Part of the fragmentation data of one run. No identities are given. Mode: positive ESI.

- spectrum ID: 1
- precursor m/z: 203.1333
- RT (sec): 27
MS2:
118.085; 0.36
127.040; 0.41
127.072; 0.61
132.100; 0.90
133.130; 0.58
139.976; 0.49
144.996; 0.52
156.080; 0.35
157.134; 1.00
159.030; 0.42
161.002; 0.42
163.010; 0.35
169.047; 0.55
171.965; 0.43
179.988; 0.38
183.099; 0.33
187.095; 0.37
201.067; 0.39

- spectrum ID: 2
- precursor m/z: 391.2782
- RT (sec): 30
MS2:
132.078; 0.35
149.021; 1.00
167.035; 0.33
168.044; 0.19
168.982; 0.04
183.055; 0.37
188.069; 0.49
197.203; 0.04
199.096; 0.41
205.092; 0.30
206.121; 0.41
249.942; 0.04
255.049; 0.30
256.262; 0.35
258.158; 0.44
287.945; 0.30
299.934; 0.34
300.998; 0.32
302.086; 0.11
302.217; 0.38
305.224; 0.36
347.973; 0.32
350.159; 0.29
355.242; 0.21
371.202; 0.23
371.306; 0.18
389.175; 0.28

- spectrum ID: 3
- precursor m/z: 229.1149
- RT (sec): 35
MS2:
91.970; 0.21
105.055; 0.15
116.072; 0.35
118.081; 0.43
123.977; 0.32
125.966; 0.38
135.020; 0.47
136.972; 0.36
137.058; 0.33
142.892; 0.34
153.017; 0.41
161.958; 0.37
167.910; 0.29
169.013; 0.30
169.083; 0.41
172.948; 0.42
182.082; 0.36
183.113; 1.00
184.117; 0.85
186.962; 0.54
190.786; 0.37
199.018; 0.41
207.045; 0.17
210.161; 0.36
211.129; 0.40
211.951; 0.29
214.103; 0.24
227.192; 0.51

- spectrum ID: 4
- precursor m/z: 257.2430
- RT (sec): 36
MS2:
115.079; 0.63
143.910; 0.11
151.061; 0.98
159.131; 0.34
167.073; 0.66
167.145; 0.75
177.153; 0.88
177.950; 1.00
181.117; 0.82
197.074; 0.71
211.010; 0.86
214.812; 0.71
214.975; 0.39
219.006; 0.95
224.062; 0.43
239.134; 0.84
241.040; 0.80
255.085; 0.82
255.123; 0.63
255.231; 0.46

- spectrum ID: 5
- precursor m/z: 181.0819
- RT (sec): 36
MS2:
95.049; 0.47
107.084; 0.59
119.045; 0.65
140.045; 0.51
140.953; 0.57
140.972; 0.15
141.957; 1.00
142.013; 0.12
144.998; 0.49
145.073; 0.45
145.935; 0.36
163.077; 0.39
173.165; 0.23
178.087; 0.55

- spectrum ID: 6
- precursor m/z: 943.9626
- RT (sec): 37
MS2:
205.091; 0.72
365.123; 0.64
370.896; 0.32
382.779; 0.10
423.067; 0.82
619.589; 0.10
636.813; 0.60
637.406; 1.00
656.933; 0.88
658.040; 0.62
710.736; 0.58
723.944; 0.40
728.524; 0.58
731.008; 0.54
843.043; 0.50
847.898; 0.58
856.433; 0.12
880.219; 0.64
926.537; 0.42

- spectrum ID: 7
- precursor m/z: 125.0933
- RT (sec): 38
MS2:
108.075; 1.00

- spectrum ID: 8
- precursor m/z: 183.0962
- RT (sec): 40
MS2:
97.971; 0.11
113.965; 0.10
121.049; 0.10
123.046; 0.09
125.986; 0.09
130.998; 0.12
137.025; 0.09
140.948; 0.08
141.957; 0.31
142.956; 0.11
143.953; 0.07
144.036; 0.12
152.017; 0.06
155.070; 0.14
159.968; 0.09
161.973; 0.13
163.020; 0.06
165.052; 0.12
167.014; 0.10
167.034; 0.08
167.096; 0.11
170.057; 0.10
173.003; 0.08
176.045; 0.06
176.986; 0.11
181.078; 0.10
181.167; 0.06
183.100; 1.00

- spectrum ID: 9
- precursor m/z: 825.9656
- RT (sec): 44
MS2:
212.920; 0.23
226.892; 0.26
236.951; 0.24
263.910; 0.22
265.886; 0.21
274.932; 0.29
280.850; 0.30
288.003; 0.24
315.925; 0.30
336.888; 0.25
355.929; 0.25
358.909; 0.27
374.866; 0.28
376.888; 0.23
433.926; 0.28
446.755; 0.26
457.981; 0.25
463.796; 0.28
480.313; 0.22
546.765; 0.25
616.077; 0.23
644.804; 0.27
657.500; 0.42
671.964; 0.29
693.948; 0.22
699.022; 0.25
716.984; 0.24
825.960; 1.00

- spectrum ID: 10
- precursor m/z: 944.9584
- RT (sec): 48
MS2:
227.072; 0.41
235.056; 0.39
294.142; 0.35
311.933; 0.10
341.978; 0.27
456.806; 0.28
519.585; 0.07
529.751; 0.36
614.902; 0.31
616.957; 0.45
657.071; 0.06
663.125; 0.32
789.377; 0.37
795.607; 0.48
805.766; 0.28
831.824; 0.32
859.919; 0.32
864.770; 0.14
867.060; 0.42
898.553; 0.19
904.947; 0.19
905.103; 0.26
910.019; 0.21
926.392; 0.22
932.496; 0.24
944.964; 1.00

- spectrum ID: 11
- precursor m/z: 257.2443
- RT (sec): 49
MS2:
97.066; 0.51
98.973; 0.41
103.078; 0.31
105.069; 0.31
113.978; 0.34
116.067; 0.39
121.104; 0.31
129.092; 0.32
149.133; 0.45
153.128; 0.35
163.074; 0.35
167.145; 0.35
173.146; 0.35
175.001; 0.39
187.158; 0.32
197.116; 0.30
200.027; 0.35
210.072; 0.30
210.167; 0.34
211.062; 0.39
213.001; 0.32
218.971; 0.31
221.967; 0.37
223.042; 0.41
239.146; 0.34
240.126; 0.40
255.123; 0.39
257.245; 1.00

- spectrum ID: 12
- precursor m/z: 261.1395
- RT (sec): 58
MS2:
130.052; 0.40
131.074; 0.52
132.096; 0.42
145.025; 0.38
161.060; 0.48
174.795; 0.06
175.950; 0.19
195.214; 0.06
198.100; 0.35
200.201; 0.34
213.082; 0.53
227.165; 0.50
234.059; 0.56
244.115; 0.31
259.166; 0.38
261.136; 1.00

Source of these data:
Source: Homo sapiens
Instrument: maXis
Material: skin swab
Extract: ethanol-water (1:1)
Method: electrospray ionization (positive), C18 reverse phase, maXis Impact
Clinical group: healthy
Title: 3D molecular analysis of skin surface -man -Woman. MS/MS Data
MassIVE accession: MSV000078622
